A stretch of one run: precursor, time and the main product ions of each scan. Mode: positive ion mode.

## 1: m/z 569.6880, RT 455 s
m/z 318.2897/4 353.1478/8 354.2850/2 355.1923/2 388.2868/3 389.2060/2 390.3269/2 439.2011/2 508.2707/2 509.2895/100 510.2871/28 511.3056/7 535.0018/11 535.9905/2 538.9625/4 551.1053/2 552.9885/10 554.0126/1.

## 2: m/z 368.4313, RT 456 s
m/z 223.1298/2 235.2258/2 239.1024/5 241.1774/3 252.1692/3 253.1631/8 257.1448/2 273.2562/8 291.2219/5 296.2878/2 308.2556/11 309.3012/3 325.2490/3 332.2946/7 349.2029/13 349.3577/2 350.3135/100 351.2951/10.

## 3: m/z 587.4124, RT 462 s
m/z 203.0222/61 389.2756/52 407.2637/53 425.2976/35 470.1854/24 510.9492/22 526.9995/100 530.9789/69 541.0863/24 554.9598/89 556.0121/40 556.9574/43 558.9841/29 568.2646/38 569.0737/60 569.3270/24 570.0502/38 572.0231/53.

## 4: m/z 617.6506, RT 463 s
m/z 181.1231/7 209.1606/12 293.9224/5 294.1543/4 296.1281/9 322.1746/93 323.1371/20 392.2499/4 393.2305/25 394.2520/10 409.2347/13 421.2363/100 422.2508/15 543.0084/3 571.0017/9 585.1447/6 586.9800/5 599.3691/6.

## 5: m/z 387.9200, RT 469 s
m/z 296.2744/4 297.2323/5 314.2690/37 315.3052/10 326.3314/6 327.3358/2 334.3239/8 335.2722/3 340.3195/10 341.3965/3 350.3385/16 351.2982/7 352.3084/100 353.3417/31 368.2981/93 369.3087/22 370.3118/78 371.3094/12.

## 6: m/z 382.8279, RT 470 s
m/z 322.2944/5 338.3885/1 340.2132/1 341.2583/1 346.2881/22 347.2376/7 363.2243/1 364.2797/100 365.2873/28 366.3147/5.

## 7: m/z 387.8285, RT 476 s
m/z 282.2355/2 284.2429/6 296.2506/4 300.2334/9 301.2634/2 308.3248/2 314.2787/12 326.2656/8 332.3052/2 334.3339/2 342.2058/2 350.2830/21 351.2521/9 352.3252/65 368.3186/100 369.2979/22 370.2948/48 371.2931/2.

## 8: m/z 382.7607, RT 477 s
m/z 223.1812/10 225.1371/16 227.0900/9 237.1410/9 239.1716/16 241.1383/19 243.1938/16 255.0740/10 259.1902/15 267.1422/15 307.1893/9 323.3062/9 346.2556/23 347.1838/28 353.1946/13 364.2916/100 365.2180/97 366.2848/13.

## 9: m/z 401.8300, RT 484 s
m/z 282.2426/4 310.2975/8 322.2601/5 323.3340/9 340.3442/67 341.3529/13 352.2395/10 353.3629/5 364.2666/16 365.2735/7 366.2968/61 367.3239/20 370.2375/15 371.2660/6 382.2764/100 383.2616/55 384.2918/83 385.2499/14.

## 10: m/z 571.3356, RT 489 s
m/z 341.0506/1 484.0532/1 496.0135/2 497.0377/2 511.0190/29 512.0060/9 512.9649/2 525.0168/1 528.0616/2 539.0093/22 539.9781/6 540.9809/8 542.0339/2 553.0095/1 555.9974/100 556.9733/38 557.9423/7.

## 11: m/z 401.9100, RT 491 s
m/z 201.1372/12 223.1699/6 241.1593/5 243.1313/8 255.1521/4 267.1562/5 295.1660/7 311.1999/4 313.2000/5 329.1146/5 340.2683/7 353.1792/7 365.2246/19 366.2911/10 371.2024/16 382.3345/12 383.2209/100 384.2139/32.

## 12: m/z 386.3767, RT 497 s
m/z 273.2567/22 274.2884/10 280.2320/2 291.2782/2 312.2838/16 313.3099/4 324.3162/12 325.2651/4 332.2769/23 333.3366/7 342.2748/3 350.3022/80 351.3084/20 366.3200/6 367.3140/5 368.2935/100 368.9094/3 369.2964/18.

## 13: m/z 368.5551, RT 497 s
m/z 203.1853/4 266.2098/2 273.2759/19 274.3283/5 291.2997/2 308.2661/8 309.3286/5 324.2253/2 325.2396/3 326.2714/17 327.3069/7 332.2572/14 333.3159/4 338.2814/17 339.3845/3 349.3093/9 350.2722/100 351.3036/21.

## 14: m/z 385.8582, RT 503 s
m/z 223.1533/4 225.1918/3 241.1941/6 253.1312/6 255.1936/7 259.1813/4 271.1639/4 273.2100/5 309.2081/5 324.3228/4 327.1716/3 348.3436/6 349.2666/13 350.2935/7 355.2678/8 366.3187/100 367.2668/69 368.2741/20.

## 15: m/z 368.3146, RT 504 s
m/z 223.1514/15 227.1455/11 241.1586/22 243.1580/12 249.1341/9 253.1475/10 257.0954/11 275.1589/10 289.1919/10 293.2055/11 306.2795/18 307.2492/15 309.1898/15 324.2625/24 348.2706/55 349.2335/82 350.2709/100 351.3141/28.

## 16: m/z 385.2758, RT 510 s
m/z 241.1890/4 270.2688/6 273.2321/28 282.2365/9 309.2264/5 312.2950/4 326.3271/6 332.2715/17 337.2546/4 339.3165/10 347.1940/5 349.2691/8 350.3078/54 354.2947/6 365.3027/22 366.3083/100 367.2538/49 368.2877/67.

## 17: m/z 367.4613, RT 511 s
m/z 177.1967/5 235.2118/3 241.2390/4 253.1099/3 271.2194/10 289.2654/5 306.2349/10 307.2321/6 308.2439/8 324.2733/39 325.2952/8 326.2853/40 330.3191/6 332.2693/4 347.1838/6 348.2500/100 349.2593/28 350.2830/49.

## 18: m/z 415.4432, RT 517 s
m/z 119.1182/100 120.1370/6 127.0875/4 133.1184/15 134.0467/4 247.0894/4 259.0070/7 270.9424/4 276.9999/8 277.1849/7 278.9796/7 295.1095/29 302.1492/4 335.1705/3 345.1003/3 381.1642/6 397.1939/15 398.2311/7.

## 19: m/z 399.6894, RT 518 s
m/z 223.1479/8 239.1429/6 241.1567/15 253.1718/10 259.1071/7 298.1756/17 307.1895/7 325.1746/9 327.2086/9 335.2457/13 336.2496/6 345.2272/13 353.2320/23 354.2233/7 363.1787/25 364.1108/7 381.2124/100 382.2058/27.

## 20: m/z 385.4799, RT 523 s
m/z 159.1304/6 211.0929/6 223.1887/6 225.1806/5 235.2146/6 241.1335/12 243.2015/9 253.1515/12 255.1645/7 259.1498/7 271.1761/11 275.2191/7 309.0442/5 337.2130/6 349.2542/21 355.2229/13 367.2440/100 368.2636/27.

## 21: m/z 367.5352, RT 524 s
m/z 209.1707/13 223.1047/18 225.1523/17 229.1911/13 235.1083/20 237.0560/14 241.0997/16 255.1284/13 269.1993/12 279.1791/13 291.1824/14 293.1498/18 309.2138/21 331.2401/22 340.2115/14 348.2905/74 349.2691/100 350.1945/29.

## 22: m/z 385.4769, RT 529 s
m/z 223.1638/6 225.1884/6 239.1728/6 241.2146/13 253.1549/14 255.1432/12 257.1599/6 259.1791/9 271.1819/7 273.1924/7 295.2106/6 309.1754/7 327.2044/6 349.2451/18 355.2267/8 366.3119/25 367.2431/100 368.2328/23.

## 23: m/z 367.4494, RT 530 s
m/z 201.1192/6 223.1547/8 225.1433/6 239.1658/6 241.1583/14 253.1263/10 265.1219/6 271.2344/10 291.1979/6 306.2600/5 307.2441/8 309.1827/6 324.2757/15 330.3193/7 331.2307/7 348.2610/100 349.2358/49 350.2477/15.

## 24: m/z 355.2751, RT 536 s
m/z 185.1154/12 199.1519/11 225.1457/11 239.1324/12 241.1087/13 253.1902/13 259.1990/17 271.1461/18 277.1856/14 294.2374/39 295.2633/34 308.2448/13 309.1453/11 312.2716/24 313.2253/16 336.3069/91 337.2681/100 338.3801/11.

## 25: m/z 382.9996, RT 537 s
m/z 149.1343/2 275.1509/5 291.0974/2 293.1539/3 295.1330/1 305.2832/1 309.1135/2 311.1045/8 312.2359/2 322.2118/5 323.1885/3 346.2499/21 347.2684/10 348.2745/4 363.0983/2 364.2646/100 365.2623/42 366.2827/27.

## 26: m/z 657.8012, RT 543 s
m/z 214.0838/14 232.1104/41 283.1936/15 301.1970/15 339.3164/10 357.2752/18 398.2828/19 408.2994/12 426.3557/30 451.2108/13 493.3354/12 511.3362/50 512.3077/11 531.2109/13 622.3174/27 639.3376/70 640.3071/100 641.2996/34.

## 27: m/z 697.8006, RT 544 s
m/z 293.9999/11 533.3469/10 551.3414/22 552.3292/9 553.3635/7 569.3746/6 634.3347/17 635.3568/8 636.2911/7 652.3947/13 653.3737/5 654.3200/5 662.3434/23 663.3538/9 664.3315/10 679.3823/100 680.3616/49 681.3712/37.

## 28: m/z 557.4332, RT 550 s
m/z 511.1368/3 512.1135/1 513.0990/8 514.0840/2 524.0706/1 525.0675/44 526.0383/39 527.0446/12 528.0242/2 539.0546/100 540.0171/33 541.0469/8.

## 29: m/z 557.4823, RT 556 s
m/z 214.1020/3 472.2133/1 510.9506/2 511.1774/2 512.0622/1 513.1015/8 514.0448/2 515.0416/1 522.3226/1 524.0645/2 525.0325/50 526.0016/40 526.9966/8 527.9518/1 539.0310/100 540.0034/33 541.0112/9 541.9090/1.

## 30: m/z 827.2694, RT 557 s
m/z 393.1635/3 407.1710/2 409.3818/2 423.2796/54 424.2498/14 425.2647/100 426.2330/17 772.3358/2 777.2533/3 779.0780/1 779.8480/2 790.9340/1 800.4300/1 807.2997/2 808.1626/2 808.9639/4 809.5599/2 809.9681/1.

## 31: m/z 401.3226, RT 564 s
m/z 252.1308/8 255.1139/9 259.0980/11 267.1264/23 269.1976/13 285.1581/35 311.3024/10 315.2296/9 353.2222/22 354.2828/25 355.2811/9 357.1982/10 365.2058/26 371.2343/21 381.2325/25 382.2740/31 383.2054/100 384.1516/15.

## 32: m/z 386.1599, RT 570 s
m/z 239.1486/2 241.1782/3 255.1847/3 259.1896/2 271.0956/2 273.1906/3 294.3457/20 295.2427/3 296.3301/2 312.3192/17 313.3188/5 348.3854/9 349.3315/8 355.3042/2 366.3713/62 367.3056/35 368.3014/100 369.3158/18.

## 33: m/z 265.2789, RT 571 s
m/z 101.0585/17 113.0864/10 121.1102/33 123.1280/11 131.1116/11 137.0183/11 145.0457/13 149.0844/16 151.0883/9 163.0944/100 167.0526/21 177.1427/11 187.1751/9 193.0531/9 194.1299/49 195.1632/13 203.1053/17 221.0961/9.

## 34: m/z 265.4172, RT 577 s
m/z 107.1282/53 109.0591/23 121.0770/43 123.1631/43 131.0545/38 137.1080/22 154.9781/49 159.0528/22 163.0387/48 167.0543/73 177.1438/100 189.0529/24 194.0895/50 205.0842/21 210.9869/67 221.0529/24 246.1649/28 252.2092/19.

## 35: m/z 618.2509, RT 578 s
m/z 201.0835/9 202.1076/4 329.0144/3 401.1758/13 459.1331/3 499.3419/4 528.3617/3 529.1716/13 530.1904/4 582.2964/4 583.2177/9 584.1880/3 598.4200/3 599.3041/6 600.2516/31 600.8562/5 601.2183/100 602.2440/24.

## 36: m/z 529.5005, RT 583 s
m/z 283.2646/11 301.2521/12 335.1457/9 339.2779/26 357.2332/10 398.3512/23 399.2673/8 403.1965/13 408.2994/39 409.2733/13 426.2651/100 427.3039/22 443.3483/16 493.2710/8 500.3892/12 511.3120/95 512.3660/59 513.2767/8.

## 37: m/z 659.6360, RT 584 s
m/z 196.1098/2 214.1485/16 215.1519/1 427.2478/6 428.2147/1 445.2003/8 542.1844/2 543.2758/3 598.2797/1 624.3068/36 625.2818/21 626.1831/2 626.3605/1 640.3436/42 641.3432/14 641.8358/2 642.2932/100 643.3027/29.

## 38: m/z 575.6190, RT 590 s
m/z 316.2440/4 334.0703/3 351.0562/4 361.2424/6 362.2738/3 428.3323/16 429.3472/52 430.3223/12 431.3235/3 447.2929/80 448.3492/18 530.3300/100 531.3328/30 532.3614/10 557.2919/4 558.2869/90 559.2914/22 560.3293/4.

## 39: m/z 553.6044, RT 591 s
m/z 214.0556/45 215.0754/11 232.1276/16 233.1045/2 285.1107/2 294.3364/2 340.2123/4 407.3745/8 408.3911/3 425.2386/4 426.3316/2 442.3303/8 518.2252/2 522.4154/2 535.4216/9 536.3340/100 537.2920/35 538.3741/6.

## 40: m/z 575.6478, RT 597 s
m/z 279.2006/7 297.1360/26 405.2924/6 428.3462/8 429.3167/33 430.3286/9 447.3371/54 448.3360/9 455.3503/11 474.2672/8 530.3236/60 531.3372/22 532.3304/8 540.2571/10 556.2678/10 557.4377/11 558.2782/100 559.2494/29.

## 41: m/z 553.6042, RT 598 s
m/z 214.1048/44 215.1727/17 247.1034/21 284.9988/11 373.2050/10 407.3754/11 411.2290/34 440.2278/11 467.2398/19 510.2509/12 511.1757/10 518.3381/14 526.9806/30 533.9547/17 534.3770/20 535.2787/41 536.2677/100 537.2158/42.

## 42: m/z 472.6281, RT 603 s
m/z 248.0708/1 274.1047/3 314.0788/1 316.1549/13 317.1599/2 342.1104/2 358.1066/2 454.2792/100 455.2560/32 456.3055/6.

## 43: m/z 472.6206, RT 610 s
m/z 236.0087/1 248.0689/2 274.0533/4 316.1477/13 317.1476/4 342.1665/2 358.1980/1 454.2843/100 455.2851/32 456.3047/4.

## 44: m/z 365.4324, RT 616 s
m/z 159.2022/14 169.1458/19 171.1116/20 199.1714/25 223.1608/35 273.1349/21 275.1610/20 277.1166/22 289.1674/21 291.1736/100 292.1951/30 293.1538/20 297.1741/27 309.2033/31 319.1877/21 329.2224/28 347.2235/61 348.2500/16.

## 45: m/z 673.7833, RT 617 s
m/z 214.1302/7 228.1257/8 427.2346/3 441.3145/7 444.2571/2 444.7914/2 445.2271/13 459.1322/2 598.2659/4 599.2480/4 638.3577/13 639.3440/10 654.3270/61 654.9971/2 655.3614/20 656.3085/100 657.2872/38 658.2911/3.

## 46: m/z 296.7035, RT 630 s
m/z 125.1643/100 168.1775/44 214.9899/11 267.2407/23 269.1778/25 277.2089/41.

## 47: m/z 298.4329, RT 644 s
m/z 114.0813/9 136.9595/10 167.1154/10 183.1282/11 185.9140/12 230.9904/10 233.1460/8 239.1475/12 241.9594/19 255.9903/8 261.2485/41 262.2407/14 263.2412/8 268.3030/12 270.2401/11 279.1712/100 280.0222/11 280.8976/12.

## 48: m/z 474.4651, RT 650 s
m/z 232.1079/1 236.1725/2 258.1281/3 259.0258/1 276.1758/2 300.1417/2 438.2874/44 439.2826/16 440.3719/3 455.2752/3 456.2976/100 457.3311/27 458.2692/5.

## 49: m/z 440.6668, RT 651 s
m/z 209.0586/7 216.0225/16 243.2145/8 259.1579/66 260.2152/8 271.1074/7 283.3167/8 315.1086/40 316.1658/6 340.3015/19 341.2629/8 405.2675/8 406.3783/9 413.3208/10 421.3250/19 422.2639/100 423.2763/72 424.3407/86.

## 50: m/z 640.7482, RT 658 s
m/z 186.0530/4 196.1271/100 197.1574/19 198.1153/3 214.1380/54 215.1227/6 268.1740/3 269.1794/3 314.2227/4 427.2205/35 428.2238/5 444.7604/3 526.4635/3 527.2586/43 528.2853/16 529.3679/6 612.2698/13 622.2594/3.

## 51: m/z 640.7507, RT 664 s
m/z 186.0603/9 196.1305/100 197.1343/9 214.1206/51 215.1021/5 314.2118/10 315.1718/6 399.2181/5 427.2916/38 428.2567/4 445.1032/4 445.3941/3 454.8973/3 527.2451/46 528.2776/15 529.2634/4 612.2800/20 613.3967/5.

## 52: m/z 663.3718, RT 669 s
m/z 218.0781/10 219.0799/2 236.1447/2 336.1584/88 337.1339/18 338.2399/3 339.2786/1 354.1451/11 355.2007/2 449.2504/28 450.2642/8 451.3084/2 467.2304/2 468.2023/1 549.2476/100 550.2957/29 551.2177/5 644.3133/4.

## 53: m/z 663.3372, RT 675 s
m/z 218.1134/9 219.1755/1 236.0950/4 335.3403/1 336.1545/63 337.1279/16 338.1984/2 354.1406/8 355.1320/1 449.2514/31 450.2185/4 477.3521/1 535.1086/2 549.2834/100 550.2612/24 551.2329/1 644.3457/2.

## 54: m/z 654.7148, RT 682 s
m/z 196.1342/91 197.0557/10 210.0870/100 211.1144/5 214.1138/48 228.1098/30 229.1112/5 314.1049/7 427.2578/15 441.2222/17 442.2895/9 445.0832/6 527.2753/28 541.2217/33 542.1709/6 542.3660/6 626.2967/15 627.2771/5.

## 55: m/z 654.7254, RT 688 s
m/z 186.0914/8 196.1266/80 197.1107/9 210.1472/100 211.1588/6 214.1175/35 215.0498/8 228.1119/29 314.1164/6 427.2294/18 441.3220/15 442.2581/4 527.2391/17 528.3331/8 541.3140/24 542.3348/8 626.3450/28 627.3466/9.

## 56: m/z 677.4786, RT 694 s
m/z 218.1407/10 232.1493/5 336.1826/68 337.1158/11 338.1794/4 350.1881/36 351.1879/9 354.1507/10 368.1804/5 449.2522/14 463.2527/29 464.1569/4 549.2650/43 550.2434/14 563.2955/100 564.2947/26 565.2686/4 658.3225/6.

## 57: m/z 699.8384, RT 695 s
m/z 196.1101/4 210.1734/12 211.1429/1 214.1090/3 228.2020/3 427.2715/2 441.2560/2 445.2551/1 527.2996/1 528.2626/2 541.2039/2 626.2967/4 627.3705/1 653.4979/1 653.8398/2 654.3482/100 655.3246/30 656.2963/3.

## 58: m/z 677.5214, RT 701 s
m/z 218.1572/10 232.0697/6 250.1884/3 336.1399/75 337.1671/17 350.1900/45 351.2024/10 354.1547/11 368.2313/4 449.2095/19 463.2456/31 464.2327/6 549.2435/41 550.2344/16 563.2885/100 564.2725/30 565.3296/8 658.2814/3.

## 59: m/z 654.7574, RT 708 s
m/z 196.1579/73 197.1193/9 200.0254/5 210.1304/100 211.0464/7 214.0853/44 228.1081/42 314.1906/11 427.1779/13 441.1810/23 458.2514/8 527.2489/30 528.2202/8 541.2400/38 542.3065/10 626.3502/14 636.2077/9 636.3643/5.

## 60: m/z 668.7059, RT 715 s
m/z 196.1904/20 200.1237/4 210.1426/100 211.1246/15 214.0892/12 228.1311/26 328.1991/6 440.8467/4 441.2417/13 443.3063/4 455.2647/6 456.2284/4 459.1906/5 541.2283/23 542.2350/10 555.2094/5 555.4138/3 640.4150/12.

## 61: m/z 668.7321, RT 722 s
m/z 196.1562/15 200.1924/3 210.1339/100 211.0563/7 214.1302/9 228.1284/30 229.1069/3 314.0837/2 328.2336/4 441.2546/20 442.2964/5 455.2627/7 541.2805/28 542.2971/12 555.2817/6 556.3033/4 640.3342/8 641.3697/2.

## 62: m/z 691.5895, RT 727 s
m/z 218.1112/5 232.1438/17 336.1517/39 337.1572/12 350.1878/85 351.1764/20 352.2019/4 354.2119/5 368.1851/9 369.1958/3 463.2715/32 464.2307/7 477.2445/15 563.2826/100 564.2838/30 565.3102/5 577.2948/71 578.3115/16.

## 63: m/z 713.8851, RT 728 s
m/z 196.1162/2 210.1490/18 211.1503/4 214.0816/2 228.1299/5 441.2601/5 442.3181/1 455.3000/1 459.1735/1 541.3243/4 542.2915/1 640.3602/2 641.4558/1 667.5032/2 668.3582/100 669.3265/32 670.3553/5.

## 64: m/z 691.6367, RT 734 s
m/z 218.1048/5 232.1076/18 250.1942/5 336.1554/34 337.1732/9 350.1758/77 351.1655/18 352.1127/3 354.2064/6 368.1790/5 463.2740/23 464.1853/4 477.2551/17 563.2775/100 564.2551/26 565.2955/6 577.2877/68 578.2952/13.

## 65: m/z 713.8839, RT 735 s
m/z 196.0607/1 210.1653/15 211.1568/3 212.1411/1 214.0974/2 228.1318/3 441.3462/2 442.1978/1 459.2219/2 541.2902/6 542.2488/2 603.3481/1 640.3944/3 667.3778/1 668.3551/100 669.3350/27 670.3461/6.

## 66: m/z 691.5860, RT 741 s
m/z 218.1381/6 232.1147/14 250.1042/5 336.1598/40 337.1472/5 350.1728/72 351.1674/15 354.1787/5 368.1675/5 463.2346/25 464.2103/8 477.2699/10 563.2794/100 564.2767/31 565.2965/6 577.2816/56 578.2685/14 672.3283/3.

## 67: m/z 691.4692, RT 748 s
m/z 218.1026/4 232.1000/13 336.1549/51 337.1392/7 350.1713/96 351.1595/19 354.1403/6 368.2052/12 453.2906/4 463.2454/26 464.2834/8 477.2296/11 563.2649/100 564.2537/25 565.2475/4 577.3322/63 578.2652/18 672.3610/8.

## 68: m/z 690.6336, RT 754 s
m/z 232.1089/14 265.1505/8 336.1559/43 337.1289/9 350.1662/100 351.2602/13 354.1701/5 368.2032/7 417.2687/5 463.2538/29 464.2939/7 477.2979/13 563.2659/97 564.2685/22 577.2659/52 578.3621/10 671.3571/14 672.3949/5.

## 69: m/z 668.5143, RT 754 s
m/z 196.1360/20 210.1499/100 211.1423/18 214.1066/13 228.1518/28 365.2881/7 377.2622/47 378.2736/8 395.2711/20 396.2296/8 413.2594/7 441.2863/22 455.2735/10 541.2689/29 542.3428/8 640.3024/10 648.3046/8 649.3530/10.

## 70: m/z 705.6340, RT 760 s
m/z 232.1122/8 233.1198/2 250.1979/3 350.1772/75 351.1783/18 352.1833/3 364.1582/4 368.1906/11 369.1280/1 477.2703/22 478.2610/6 495.3091/2 577.2938/100 578.2691/28 579.2318/5 591.3030/3 686.3202/1.

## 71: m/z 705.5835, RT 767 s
m/z 210.1300/2 232.1383/14 233.1087/2 250.1854/4 336.1363/1 350.1894/96 351.1872/17 352.2182/4 364.1222/2 368.2007/12 477.2861/24 478.3331/6 577.2759/100 578.3052/27 579.2634/3 590.3159/2 592.2759/2 686.3152/2.

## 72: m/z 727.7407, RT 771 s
m/z 210.1358/25 211.1572/3 228.1427/9 435.3002/4 453.3318/2 455.2576/3 456.2410/1 473.0913/2 555.2626/8 556.2601/2 654.3712/2 682.3589/100 683.3284/23 684.3574/3.

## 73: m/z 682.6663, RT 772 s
m/z 199.8159/1 200.0816/5 210.1587/100 211.2196/8 228.1101/36 229.1679/1 314.1473/1 328.2366/6 455.2484/20 456.2236/3 473.1826/2 554.3507/2 555.2850/34 556.2994/10 653.8909/2 654.3950/7 655.4820/3 667.2719/2.

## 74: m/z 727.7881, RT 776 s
m/z 210.1347/19 211.1007/3 228.1472/9 229.0828/2 435.3175/2 453.1766/1 455.2608/4 555.3445/4 556.2877/3 654.3437/1 655.4030/3 682.3420/100 683.3239/34 684.3188/4.

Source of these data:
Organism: Fungi
Mass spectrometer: amaZon X
Preparation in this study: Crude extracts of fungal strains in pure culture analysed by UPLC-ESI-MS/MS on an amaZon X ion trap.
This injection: material: crude extract of pure fungal culture; setting: root endosphere isolate; method: UPLC-ESI-MS/MS, amaZon X
Project: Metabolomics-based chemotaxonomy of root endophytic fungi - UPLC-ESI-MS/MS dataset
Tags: Endophytes, Fungi
MassIVE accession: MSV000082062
